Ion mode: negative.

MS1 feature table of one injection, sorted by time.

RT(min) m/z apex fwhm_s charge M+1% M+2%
19.06 162.890 1.3e1 3 - - -
19.06 132.870 4.7e0 4 - - -
19.06 147.895 3.0e0 5 - - -
19.06 477.770 2.0e0 3 - - -
19.07 158.892 6.1e0 5 - - -
19.07 151.919 4.1e0 3 - - -
19.08 206.969 2.2e1 5 - - -
19.08 103.919 1.1e1 12 - - -
19.08 180.899 6.1e0 4 - - -
19.08 278.849 3.0e0 7 - - -
19.09 146.936 1.9e1 5 - - -
19.09 453.814 5.1e0 4 - - -
19.11 116.925 1.5e1 4 - - -
19.11 178.979 1.4e1 4 - - -
19.11 518.703 3.0e0 4 - - -
19.11 117.936 3.0e0 6 - - -
19.12 263.871 1.3e1 4 - - -
19.12 128.930 5.1e0 5 - - -
19.12 132.862 4.1e0 5 - - -
19.14 217.859 1.4e1 3 - - -
19.14 278.849 3.0e0 7 - - -
19.14 210.948 6.1e0 2 - - -
19.15 132.869 4.1e0 3 - - -
19.15 455.779 3.0e0 3 - - -
19.16 235.924 6.1e0 7 - - -
19.17 174.879 1.2e1 4 - - -
19.20 146.938 1.8e1 8 - - -
19.20 103.921 1.3e1 2 - - -
19.20 164.895 6.1e0 7 - - -
19.20 217.855 1.0e1 3 - - -
19.21 206.971 1.8e1 3 - - -
19.21 180.900 4.1e0 4 - - -
19.23 162.982 1.9e1 6 - - -
19.23 134.987 1.3e1 22 - - -
19.23 156.898 1.1e1 4 - - -
19.23 469.792 8.1e0 3 - - -
19.23 143.900 4.1e0 5 - - -
19.24 190.930 1.8e1 8 - - -
19.24 145.931 1.4e1 8 - - -
19.25 134.875 5.1e0 5 - - -
19.25 465.791 2.0e0 5 - - -
19.25 207.925 6.1e0 3 - - -
19.26 217.860 1.9e1 7 - - -
19.26 116.931 1.4e1 4 - - -
19.26 118.992 9.1e0 4 - - -
19.26 152.903 5.1e0 4 - - -
19.26 105.932 4.8e0 3 - - -
19.27 262.853 9.1e0 6 - - -
19.27 348.788 2.0e0 5 - - -
19.28 210.950 5.1e0 5 - - -
19.28 510.736 3.0e0 3 - - -
19.29 453.774 3.0e0 5 - - -
19.30 235.925 6.1e0 5 - - -
19.31 190.925 2.5e1 5 - - -
19.31 103.918 1.5e1 4 - - -
19.32 572.689 5.1e0 4 - - -
19.33 152.891 7.1e0 6 - - -
19.33 429.804 5.3e0 3 - - -
19.33 142.950 5.1e0 5 - - -
19.33 112.992 3.0e0 5 - - -
19.33 180.967 3.0e0 5 - - -
19.34 173.875 1.5e1 5 - - -
19.34 145.928 1.2e1 5 - - -
19.34 160.889 6.1e0 5 - - -
19.34 570.708 5.1e0 4 - - -
19.35 263.865 1.1e1 4 - - -
19.35 118.945 5.1e0 9 - - -
19.36 101.942 6.1e0 4 - - -
19.38 165.905 5.3e0 4 - - -
19.39 162.888 1.0e1 3 - - -
19.39 570.683 3.0e0 3 - - -
19.40 134.985 1.2e1 3 - - -
19.40 180.854 3.0e0 3 - - -
19.41 262.856 1.2e1 4 - - -
19.41 101.939 6.1e0 3 - - -
19.41 105.938 3.0e0 2 - - -
19.41 125.881 2.0e0 5 - - -
19.42 161.895 5.7e0 3 - - -
19.42 469.773 8.1e0 3 - - -
19.43 162.982 1.2e1 7 - - -
19.43 183.016 1.2e1 7 - - -
19.44 152.895 6.4e0 4 - - -
19.47 147.893 3.4e0 5 - - -
